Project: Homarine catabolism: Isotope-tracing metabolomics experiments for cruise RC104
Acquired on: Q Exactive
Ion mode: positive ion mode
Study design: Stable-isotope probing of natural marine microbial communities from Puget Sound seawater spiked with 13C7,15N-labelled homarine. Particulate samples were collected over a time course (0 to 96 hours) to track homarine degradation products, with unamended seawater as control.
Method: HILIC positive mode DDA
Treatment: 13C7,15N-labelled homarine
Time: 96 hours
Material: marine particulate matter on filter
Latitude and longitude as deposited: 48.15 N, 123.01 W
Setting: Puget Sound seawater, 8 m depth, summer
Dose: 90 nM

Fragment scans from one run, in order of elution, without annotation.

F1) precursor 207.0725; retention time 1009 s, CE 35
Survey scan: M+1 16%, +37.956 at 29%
143.0300:999 161.0411:348 202.0233:325 166.0461:295 118.0353:290 183.9748:254 104.1421:250 120.0330:223 104.0646:220 102.0225:200

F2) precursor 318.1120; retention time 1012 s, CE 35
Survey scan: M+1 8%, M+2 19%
313.1063:999 290.0903:763 295.0958:741 248.0436:510 289.9236:282 254.0331:271 270.0637:188 288.0753:176 318.1120:165 272.0801:140

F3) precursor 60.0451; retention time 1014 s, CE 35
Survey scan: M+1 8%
60.0451:999 60.0645:645 60.0582:221

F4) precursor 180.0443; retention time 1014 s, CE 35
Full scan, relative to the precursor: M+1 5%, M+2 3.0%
134.0125:999 116.0022:449 56.9656:438 97.9918:252 152.0230:205 157.0286:101 118.0353:81 153.0095:73 100.0247:71 134.9991:67

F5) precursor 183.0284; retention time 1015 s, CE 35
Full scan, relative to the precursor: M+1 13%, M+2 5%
155.0069:999 136.9964:819 178.0228:500 160.0122:305 110.0716:52 135.9918:47 118.9862:45 136.0001:42 154.0103:41 153.0096:31

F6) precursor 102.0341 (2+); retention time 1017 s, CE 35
60.9584:999 56.9656:469 79.0184:424 88.0236:346 97.0080:275 67.5105:169 74.0607:155 84.0449:115 90.5264:89 74.0971:80

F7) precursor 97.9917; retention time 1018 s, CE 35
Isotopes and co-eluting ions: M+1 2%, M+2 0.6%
56.9655:999

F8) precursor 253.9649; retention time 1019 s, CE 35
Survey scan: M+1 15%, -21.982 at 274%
230.9489:999 212.9382:881 248.9463:248 253.9646:162 226.8757:74 103.8771:55 103.9698:53

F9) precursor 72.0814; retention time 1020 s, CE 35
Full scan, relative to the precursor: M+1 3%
72.0814:999 55.0550:189 57.0581:63 56.0503:7 53.0393:6

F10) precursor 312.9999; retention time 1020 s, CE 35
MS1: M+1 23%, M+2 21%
91.0547:999 149.0230:403 176.0254:296 286.9069:214 304.9171:194 158.0149:172 289.9409:171 134.9984:146 199.0415:132 153.0094:122

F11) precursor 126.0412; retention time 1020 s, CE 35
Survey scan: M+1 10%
102.0223:999 101.0254:705 103.0257:670 121.0152:658 120.0326:567 121.0360:556 109.0051:468 119.0360:308 85.0514:272 100.0249:200

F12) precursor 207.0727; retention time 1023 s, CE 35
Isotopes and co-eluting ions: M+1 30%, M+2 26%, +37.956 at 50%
143.0301:999 161.0407:350 100.0247:342 118.0351:327 202.0229:310 145.8984:249 198.9708:232 104.0558:228 66.9571:227 122.0665:204

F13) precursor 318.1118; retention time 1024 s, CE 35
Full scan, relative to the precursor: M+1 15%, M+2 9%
313.1063:999 290.0903:888 295.0958:717 248.0437:498 254.0330:274 270.0642:243 288.0751:201 272.0800:190 289.9231:182 318.1118:160

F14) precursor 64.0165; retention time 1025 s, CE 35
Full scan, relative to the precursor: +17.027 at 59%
61.8026:999 54.4885:969 57.3629:865 61.7878:813 61.0128:800 50.9435:778 60.8367:768 60.8088:728

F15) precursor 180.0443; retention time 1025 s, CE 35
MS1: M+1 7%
134.0125:999 116.0022:463 56.9656:409 152.0231:262 97.9918:177 157.0284:157 174.9915:69 153.0094:65 134.9988:53 118.0351:43

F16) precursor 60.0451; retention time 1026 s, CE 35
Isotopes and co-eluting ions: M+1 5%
60.0451:999 60.0644:653 60.0581:226

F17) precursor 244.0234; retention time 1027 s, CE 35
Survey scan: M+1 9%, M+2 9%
197.9917:999 179.9811:411 100.0247:325 118.0350:249 221.0074:218 215.9563:180 238.9724:178 202.9970:172 233.9669:151 238.9335:126

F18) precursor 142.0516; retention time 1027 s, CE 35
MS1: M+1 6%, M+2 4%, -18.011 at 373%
136.9965:999 96.0531:365 118.9682:213 119.0363:212 101.0257:178 78.0597:154

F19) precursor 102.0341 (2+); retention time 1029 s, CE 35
60.9584:999 79.0184:505 56.9655:385 88.0236:326 97.0080:269 67.5106:180 74.0607:169 84.0450:126 76.5158:119 90.5263:61

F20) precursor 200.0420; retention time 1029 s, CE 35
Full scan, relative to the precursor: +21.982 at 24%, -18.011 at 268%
194.9247:999 159.0157:406 135.9998:395 154.0108:372 150.9765:364 177.0265:355 194.9871:340 152.9741:285 176.9145:173 117.9816:169

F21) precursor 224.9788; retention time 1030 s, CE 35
201.9630:999 176.0254:704 219.9736:571 158.0148:534 134.9988:448 153.0094:409 196.9577:352 178.9469:308 96.0813:243 208.1807:150

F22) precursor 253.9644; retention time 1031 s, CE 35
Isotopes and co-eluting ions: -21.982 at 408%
230.9489:999 212.9383:839 248.9471:268 220.8670:153 253.9645:113 239.1681:51 119.0063:49 112.0481:47 64.0303:45 187.1793:45

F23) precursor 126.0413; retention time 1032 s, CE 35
102.0222:999 120.0325:811 101.0252:731 121.0359:721 121.0151:652 103.0257:618 119.0358:341 85.0516:283 109.0051:276 101.0222:165

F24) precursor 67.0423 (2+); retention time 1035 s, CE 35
67.0423:999 85.5192:873 72.6276:845 57.1718:782 57.1701:772 97.6172:762 94.7065:735 88.9792:722 55.3341:715

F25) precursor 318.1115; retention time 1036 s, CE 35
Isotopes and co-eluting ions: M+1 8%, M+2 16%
313.1063:999 290.0904:791 295.0957:783 248.0436:511 254.0329:235 270.0645:231 289.9236:205 272.0799:191 288.0749:162 272.0439:158

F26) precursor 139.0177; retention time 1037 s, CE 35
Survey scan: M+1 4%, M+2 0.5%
56.9656:999 134.0123:254 97.9918:203 116.0019:100 57.0869:75 127.0625:74 114.0659:73 109.9842:72 67.9442:71 109.1493:67

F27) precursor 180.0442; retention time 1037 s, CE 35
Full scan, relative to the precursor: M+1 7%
134.0125:999 116.0021:480 56.9655:394 152.0230:214 97.9917:162 157.0285:99 153.0094:82 100.0248:81 174.9917:63 156.9810:54

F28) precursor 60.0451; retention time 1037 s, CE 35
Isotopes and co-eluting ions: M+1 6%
60.0451:999 60.0644:622 60.0581:209

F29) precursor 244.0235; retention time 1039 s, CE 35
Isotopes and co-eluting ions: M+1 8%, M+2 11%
197.9917:999 179.9811:431 100.0248:376 118.0351:265 221.0076:213 202.9970:193 238.9720:157 233.9666:145 215.9563:135 238.9334:97

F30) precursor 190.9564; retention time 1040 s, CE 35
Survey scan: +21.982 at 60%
190.9563:999 117.0739:118 102.9777:92 151.1721:91 116.0711:88

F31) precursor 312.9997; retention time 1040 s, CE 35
91.0547:999 149.0234:466 176.0253:420 158.0148:357 289.9399:308 286.9068:229 153.0092:191 304.9171:142 134.9989:141 174.2112:131

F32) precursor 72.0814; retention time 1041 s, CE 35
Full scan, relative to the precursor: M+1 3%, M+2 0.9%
72.0815:999 55.0550:182 57.0581:68 56.0502:8 53.0394:7

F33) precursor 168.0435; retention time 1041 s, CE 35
145.0277:999 102.0223:751 120.0327:676 163.0383:387 122.0119:296 140.0223:156 163.0202:141 168.0437:135 125.0380:65 84.0120:64

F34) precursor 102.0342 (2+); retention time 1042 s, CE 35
60.9585:999 79.0186:512 56.9656:425 97.0081:326 88.0238:297 74.0608:253 67.5106:120 76.5158:112 74.0971:94 70.0133:77

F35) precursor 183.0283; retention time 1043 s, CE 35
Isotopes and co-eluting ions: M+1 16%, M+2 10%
155.0067:999 136.9963:822 178.0227:529 160.0122:295 135.9918:43 154.0102:42 110.0717:42 118.9861:41 136.0002:37 153.0094:27

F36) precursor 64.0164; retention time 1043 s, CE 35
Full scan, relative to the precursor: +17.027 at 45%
62.6743:999

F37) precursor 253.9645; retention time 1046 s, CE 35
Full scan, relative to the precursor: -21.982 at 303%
230.9488:999 212.9383:963 248.9465:284 253.9648:204 127.9145:54 75.9817:53 72.8779:45 129.0142:44

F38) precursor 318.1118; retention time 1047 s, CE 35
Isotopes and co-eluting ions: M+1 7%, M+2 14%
313.1064:999 290.0905:828 295.0959:801 248.0437:495 254.0331:282 272.0800:225 270.0640:217 288.0742:184 272.0434:169 289.9232:154

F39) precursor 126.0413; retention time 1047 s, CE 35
120.0327:999 102.0224:957 101.0254:921 103.0257:904 121.0363:830 121.0151:738 119.0360:495 109.0052:359 85.0515:273

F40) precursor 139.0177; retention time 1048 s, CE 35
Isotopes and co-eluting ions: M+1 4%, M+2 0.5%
56.9656:999 97.9918:186 134.0123:131 116.0021:100 87.0207:81 101.8734:75

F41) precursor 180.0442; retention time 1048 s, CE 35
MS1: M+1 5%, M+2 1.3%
154.0102:999 135.9917:866 135.9999:826 177.0262:431 117.9814:427 159.0158:320 99.9710:273 154.0024:219 153.0095:187 134.9990:182

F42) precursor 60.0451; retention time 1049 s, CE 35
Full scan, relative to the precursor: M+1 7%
60.0452:999 60.0645:600 60.0582:210

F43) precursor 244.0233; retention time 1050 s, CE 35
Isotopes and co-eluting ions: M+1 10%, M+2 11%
197.9917:999 179.9810:364 100.0248:333 118.0351:275 233.9669:211 221.0076:195 238.9721:192 202.9971:147 215.9560:145 238.9330:104

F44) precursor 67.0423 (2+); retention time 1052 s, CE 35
69.5521:999 67.0425:939 91.7517:875 51.5507:872 76.0449:816 133.5034:801 103.0331:752 72.7514:748 75.3015:747 61.6969:738

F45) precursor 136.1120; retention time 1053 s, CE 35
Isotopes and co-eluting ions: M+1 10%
136.1121:999 121.0889:20

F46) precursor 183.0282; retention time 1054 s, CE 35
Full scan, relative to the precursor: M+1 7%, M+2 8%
155.0067:999 136.9963:776 178.0227:453 160.0121:281 154.0100:54 136.0002:39 118.9860:35 153.0094:32 135.9917:30 134.9989:27

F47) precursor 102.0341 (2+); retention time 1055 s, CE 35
60.9584:999 56.9655:450 79.0184:407 97.0080:308 88.0236:257 74.0607:180 67.5105:163 76.5157:111 74.0971:88 120.0237:85

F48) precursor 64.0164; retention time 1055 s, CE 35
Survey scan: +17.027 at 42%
64.0189:999 50.1938:936 59.6688:915 60.1996:831 54.1970:824

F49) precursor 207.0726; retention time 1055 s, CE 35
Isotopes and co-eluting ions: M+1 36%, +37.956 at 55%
143.0302:999 198.9710:529 202.0230:428 161.0409:357 118.0352:308 100.0246:305 156.8754:276 91.0609:257 52.0602:247 189.2402:247

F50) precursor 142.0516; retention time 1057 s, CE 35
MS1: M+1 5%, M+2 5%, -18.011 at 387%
136.9963:999 96.0529:419 119.0360:221 92.0698:193 137.0014:141 95.1021:130

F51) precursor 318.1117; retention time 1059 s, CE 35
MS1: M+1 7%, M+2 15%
313.1062:999 290.0903:724 295.0956:692 248.0436:415 254.0328:251 270.0640:196 289.9226:163 288.0748:157 272.0433:155 272.0804:140

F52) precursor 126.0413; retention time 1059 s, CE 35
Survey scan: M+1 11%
102.0223:999 121.0152:867 120.0327:823 103.0257:765 121.0359:711 101.0254:589 119.0358:516 85.0515:242 109.0053:195 84.9602:183

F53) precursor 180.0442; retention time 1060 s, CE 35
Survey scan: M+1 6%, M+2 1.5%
153.0094:999 134.9989:833 176.0254:485 158.0148:305 116.9885:37

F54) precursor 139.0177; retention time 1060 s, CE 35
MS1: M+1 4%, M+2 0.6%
56.9655:999 134.0123:221 116.0020:207 97.9917:201 57.0694:73 98.9478:70

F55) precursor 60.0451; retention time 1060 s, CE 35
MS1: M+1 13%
60.0451:999 60.0645:575 60.0582:201

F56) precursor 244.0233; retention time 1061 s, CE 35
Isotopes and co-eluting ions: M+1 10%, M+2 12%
197.9915:999 179.9810:417 100.0247:382 118.0350:303 221.0075:236 233.9668:202 238.9720:182 202.9969:182 215.9560:175 238.9336:112

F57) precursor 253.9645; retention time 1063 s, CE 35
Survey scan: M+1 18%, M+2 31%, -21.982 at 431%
230.9489:999 212.9383:994 248.9467:376 215.0154:277 215.0286:232 253.9646:167 191.0043:46 168.1842:43 142.0997:43 57.0705:40

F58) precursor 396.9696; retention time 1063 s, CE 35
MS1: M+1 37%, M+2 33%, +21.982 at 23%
192.9893:999 216.0050:923 210.9995:719 280.9015:643 239.0216:637 330.0661:617 75.9285:591 300.0066:581 75.9592:573 379.7505:563

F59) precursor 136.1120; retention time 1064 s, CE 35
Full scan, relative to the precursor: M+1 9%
136.1121:999 121.0887:19

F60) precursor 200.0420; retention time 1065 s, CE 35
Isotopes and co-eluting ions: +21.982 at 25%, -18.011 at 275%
177.0257:999 194.9246:988 154.0105:573 150.9766:532 135.9997:515 159.0158:363 194.9342:303 194.9867:271 152.9738:263 176.9801:258

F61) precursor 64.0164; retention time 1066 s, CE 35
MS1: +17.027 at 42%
52.9936:999 61.5045:967 55.9385:820

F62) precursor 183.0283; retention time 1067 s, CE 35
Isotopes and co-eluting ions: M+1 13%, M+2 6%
155.0068:999 136.9964:754 178.0227:493 160.0122:276 135.9918:51 154.0103:45 135.9999:39 118.9861:37 153.0094:27 134.9990:23

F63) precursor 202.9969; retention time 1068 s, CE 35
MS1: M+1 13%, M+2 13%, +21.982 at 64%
197.9918:999 100.0247:774 179.9812:550 118.0351:500 179.9907:475 198.0014:342 174.9852:160 156.9746:127 82.0143:85 128.9536:70

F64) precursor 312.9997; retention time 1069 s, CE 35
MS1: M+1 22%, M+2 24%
91.0547:999 149.0235:272 176.0256:256 286.9064:232 304.9171:199 158.0152:189 134.9988:137 199.0414:129 301.9981:129 289.9404:124

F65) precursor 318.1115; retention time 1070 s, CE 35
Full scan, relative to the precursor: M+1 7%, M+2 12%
313.1064:999 290.0902:687 295.0957:658 248.0437:432 254.0329:200 270.0644:194 289.9237:181 288.0751:180 272.0801:178 318.1111:144

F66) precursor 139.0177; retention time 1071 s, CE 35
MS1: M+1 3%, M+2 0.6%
56.9655:999 97.9918:206 116.0022:180 134.0123:110 60.0223:71

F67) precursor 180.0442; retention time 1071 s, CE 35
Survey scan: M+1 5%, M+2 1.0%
134.0125:999 116.0021:601 56.9655:462 97.9917:258 152.0229:251 157.0284:115 174.9921:87 153.0094:64 134.9989:49 139.0180:44

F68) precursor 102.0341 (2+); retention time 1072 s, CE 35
60.9584:999 79.0184:523 97.0080:425 56.9656:367 88.0236:280 74.0607:195 74.0971:107 67.5106:103 76.5158:84 120.0239:84

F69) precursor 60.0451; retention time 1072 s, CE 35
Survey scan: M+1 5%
60.0451:999 60.0644:632 60.0581:204

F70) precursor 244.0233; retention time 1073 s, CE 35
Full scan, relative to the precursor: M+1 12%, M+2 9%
197.9917:999 179.9812:472 100.0247:403 118.0351:290 221.0074:197 202.9972:193 238.9718:127 215.9565:120 233.9673:113 238.9345:78

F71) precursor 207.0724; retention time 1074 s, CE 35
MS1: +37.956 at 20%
143.0300:999 161.0407:260 100.0246:249 198.9709:217 166.0459:173 120.0143:150 78.0141:148 118.0350:137 145.8166:132 179.0874:117

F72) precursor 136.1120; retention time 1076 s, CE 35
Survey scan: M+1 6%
136.1120:999 121.0888:20

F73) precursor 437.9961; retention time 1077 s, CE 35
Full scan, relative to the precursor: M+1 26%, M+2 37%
215.0207:999 215.0333:239 274.9597:184 297.0158:136 409.8723:133 427.8719:129 355.0120:125 426.0585:123 149.0895:118 94.9300:118

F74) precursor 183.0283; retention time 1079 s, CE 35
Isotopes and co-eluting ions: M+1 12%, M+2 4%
155.0067:999 136.9962:780 178.0227:528 160.0122:337 154.0099:59 135.9917:47 118.9860:45 135.9999:32 183.0285:29 160.0629:27

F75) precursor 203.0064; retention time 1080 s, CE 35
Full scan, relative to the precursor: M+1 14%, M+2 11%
197.9918:999 100.0247:699 179.9907:551 179.9812:511 118.0351:473 198.0014:396 174.9852:201 156.9747:158 82.0144:89 128.9536:88

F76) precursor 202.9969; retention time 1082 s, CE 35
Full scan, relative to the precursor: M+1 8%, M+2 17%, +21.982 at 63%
197.9918:999 100.0248:704 179.9907:599 179.9812:533 118.0351:487 198.0014:385 174.9852:190 156.9747:171 202.9971:115 82.0145:89

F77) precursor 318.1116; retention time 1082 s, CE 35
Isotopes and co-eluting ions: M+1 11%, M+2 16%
313.1061:999 295.0955:739 290.0904:714 248.0435:515 215.0833:230 254.0330:217 270.0643:206 318.1120:202 288.0747:181 272.0436:148

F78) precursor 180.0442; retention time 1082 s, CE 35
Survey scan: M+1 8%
134.0125:999 116.0022:634 56.9656:591 97.9917:409 152.0231:215 157.0289:118 139.0180:72 153.0095:59 134.9990:38 156.9808:34

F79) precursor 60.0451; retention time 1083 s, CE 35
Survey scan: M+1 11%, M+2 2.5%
60.0451:999 60.0644:676 60.0581:227

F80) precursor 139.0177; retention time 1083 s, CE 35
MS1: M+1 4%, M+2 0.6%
56.9655:999 97.9917:162 134.0124:96 116.0021:90 75.9105:49 117.8545:49 93.0892:49 126.1343:43

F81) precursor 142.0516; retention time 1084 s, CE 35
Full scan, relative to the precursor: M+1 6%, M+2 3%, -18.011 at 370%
136.9964:999 96.0530:401 101.0256:333 119.0359:274 64.0634:214 100.0249:197 135.0681:164

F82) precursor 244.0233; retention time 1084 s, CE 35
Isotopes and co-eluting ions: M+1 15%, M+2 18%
197.9918:999 179.9812:403 100.0248:381 118.0351:298 202.9972:203 221.0075:201 233.9667:109 238.9717:103 215.9561:95 220.1962:63

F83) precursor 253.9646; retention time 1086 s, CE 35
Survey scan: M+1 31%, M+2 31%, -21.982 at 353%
230.9487:999 212.9382:974 216.1697:285 248.9464:264 253.9653:170 86.0225:39 73.9912:39 130.9328:39 76.9983:39 178.0154:34

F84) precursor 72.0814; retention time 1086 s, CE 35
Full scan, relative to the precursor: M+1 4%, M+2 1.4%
72.0814:999 55.0550:155 57.0580:64 56.0502:7

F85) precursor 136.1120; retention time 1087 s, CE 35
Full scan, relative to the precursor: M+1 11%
136.1120:999 121.0888:15

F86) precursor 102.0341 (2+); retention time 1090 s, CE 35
60.9584:999 79.0185:582 56.9655:465 88.0236:372 97.0079:341 74.0606:183 76.5158:137 67.5105:135 74.0970:108 99.5314:100

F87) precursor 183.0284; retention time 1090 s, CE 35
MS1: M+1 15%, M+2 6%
155.0068:999 136.9963:874 178.0227:489 160.0123:347 135.9918:56 135.9999:42 118.9862:41 183.0287:39 154.0102:39 153.0094:32

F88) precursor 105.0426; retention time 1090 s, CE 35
95.0498:999 76.0779:889

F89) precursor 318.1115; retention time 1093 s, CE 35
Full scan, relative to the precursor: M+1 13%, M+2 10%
313.1064:999 295.0957:787 290.0903:737 248.0437:470 254.0330:267 318.1124:182 270.0643:167 272.0793:150 230.0333:139 289.9229:139

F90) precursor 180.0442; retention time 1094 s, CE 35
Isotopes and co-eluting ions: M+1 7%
134.0125:999 116.0021:624 56.9656:545 97.9918:367 152.0229:227 157.0284:131 153.0095:57 139.0179:51 134.9991:44 174.9917:44

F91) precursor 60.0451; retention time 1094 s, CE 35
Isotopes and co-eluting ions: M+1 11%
60.0451:999 60.0645:621 60.0582:205

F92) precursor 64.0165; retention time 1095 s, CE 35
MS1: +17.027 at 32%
61.6439:999

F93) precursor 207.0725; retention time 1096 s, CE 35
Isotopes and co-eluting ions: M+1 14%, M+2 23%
143.0302:999 161.0407:472 198.9706:362 118.0350:340 100.0248:307 166.0455:299

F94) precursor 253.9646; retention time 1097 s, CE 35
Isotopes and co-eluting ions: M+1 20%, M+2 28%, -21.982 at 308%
230.9487:999 212.9380:952 248.9465:266 253.9651:146 73.0805:49 205.9702:41 191.1176:38 151.1426:37 204.2027:35 183.9543:35

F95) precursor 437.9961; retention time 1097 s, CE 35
274.9598:999 344.8844:517 278.3487:488 159.1114:460 370.2198:459 427.8726:459

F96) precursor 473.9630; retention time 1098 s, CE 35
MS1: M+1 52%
226.9044:999 304.0022:925 270.1688:917 197.7829:916 407.3745:902 378.0468:856 402.7395:829 263.2544:743

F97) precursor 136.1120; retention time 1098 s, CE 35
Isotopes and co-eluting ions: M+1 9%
136.1121:999 121.0887:21

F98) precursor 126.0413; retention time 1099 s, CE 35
120.0327:999 102.0223:952 103.0256:842 121.0361:583 121.0152:432 101.0254:432 109.0051:309 84.9602:300 119.0359:268 85.0515:220

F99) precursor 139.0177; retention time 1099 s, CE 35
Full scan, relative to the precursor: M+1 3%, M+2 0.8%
56.9655:999 134.0124:181 97.9917:140 116.0022:126 52.9719:74 65.0330:74 69.9847:72 75.9645:71 69.9398:69

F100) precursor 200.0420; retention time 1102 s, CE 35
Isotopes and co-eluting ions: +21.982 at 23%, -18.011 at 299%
177.0263:999 154.0102:985 135.9998:974 159.0157:807 194.9245:621 150.9765:503 194.9873:494 152.9738:453 176.9805:367 176.9511:365

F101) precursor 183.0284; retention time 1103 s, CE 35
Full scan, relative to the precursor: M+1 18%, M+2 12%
155.0067:999 136.9963:809 178.0227:548 160.0123:334 154.0099:59 135.9919:55 136.0001:44 118.9862:43 183.0283:35 117.9813:28

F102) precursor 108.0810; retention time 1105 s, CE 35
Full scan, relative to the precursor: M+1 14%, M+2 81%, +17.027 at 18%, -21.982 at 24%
108.0811:999 81.0453:35 79.0576:21 53.9245:19 57.0638:19 61.8891:18

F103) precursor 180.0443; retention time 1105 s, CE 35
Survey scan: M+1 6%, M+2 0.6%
134.0125:999 116.0021:664 56.9655:599 97.9917:407 152.0229:217 157.0284:114 139.0179:49 174.9916:46 153.0094:43 134.9990:36

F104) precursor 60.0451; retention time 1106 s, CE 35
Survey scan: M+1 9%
60.0451:999 60.0645:585 60.0582:194

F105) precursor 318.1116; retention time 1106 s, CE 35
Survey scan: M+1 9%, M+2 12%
313.1062:999 290.0902:765 295.0957:763 248.0437:408 254.0331:227 270.0641:203 272.0436:174 288.0740:157 272.0793:136 294.9261:125

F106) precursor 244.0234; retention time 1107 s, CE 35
197.9918:999 179.9811:428 100.0247:410 118.0350:339 221.0076:250 202.9973:198 233.9668:129 238.9722:112 215.9561:97 238.9351:70

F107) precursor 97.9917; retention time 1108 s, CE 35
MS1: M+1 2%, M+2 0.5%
56.9655:999

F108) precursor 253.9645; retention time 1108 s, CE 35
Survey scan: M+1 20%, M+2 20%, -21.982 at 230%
212.9383:999 230.9488:999 248.9463:250 253.9642:133 219.2371:42 71.0349:34 63.9130:34

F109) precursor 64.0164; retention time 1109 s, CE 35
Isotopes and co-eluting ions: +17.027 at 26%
61.3625:999 61.6374:845 56.5535:812 59.1363:790 55.5980:752

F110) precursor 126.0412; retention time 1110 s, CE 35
102.0223:999 103.0256:750 101.0255:629 121.0360:585 120.0326:578 121.0152:516 119.0360:408 85.0514:316 109.0051:208 121.0295:170

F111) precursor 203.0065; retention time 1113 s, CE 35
197.9916:999 100.0247:743 179.9905:625 179.9810:538 118.0351:502 198.0013:459 174.9852:270 156.9745:197 128.9534:133 203.0066:99

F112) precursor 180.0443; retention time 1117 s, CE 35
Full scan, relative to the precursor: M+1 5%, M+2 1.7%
134.0125:999 116.0021:589 56.9655:540 97.9918:354 152.0230:199 157.0282:86 153.0095:69 174.9916:49 174.9848:46 156.9810:45

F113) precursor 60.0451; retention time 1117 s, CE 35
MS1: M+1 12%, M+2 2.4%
60.0451:999 60.0645:532 60.0581:175

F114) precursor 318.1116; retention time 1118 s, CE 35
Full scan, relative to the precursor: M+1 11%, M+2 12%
313.1063:999 290.0903:769 295.0957:687 248.0435:471 254.0331:264 270.0645:207 272.0437:207 288.0746:196 318.1121:151 272.0800:148

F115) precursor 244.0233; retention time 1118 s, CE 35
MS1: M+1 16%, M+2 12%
197.9919:999 179.9813:420 100.0248:314 118.0351:247 221.0075:205 233.9666:150 202.9973:142 238.9724:101 226.1799:92 238.9349:88

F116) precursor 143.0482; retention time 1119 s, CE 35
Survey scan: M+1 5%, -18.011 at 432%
120.0237:999 137.9980:290 60.9584:234 120.0325:210 97.0081:195 118.0351:164 138.0342:130 102.0223:115 72.9806:100 69.9843:97

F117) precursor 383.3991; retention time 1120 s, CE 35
266.9577:999 290.9231:747 193.1341:699 378.8143:645 78.9705:626 374.8917:606 349.6683:602 235.1584:580 79.0510:569 165.9375:561

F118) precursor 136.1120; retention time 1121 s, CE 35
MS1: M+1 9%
136.1121:999 121.0887:19
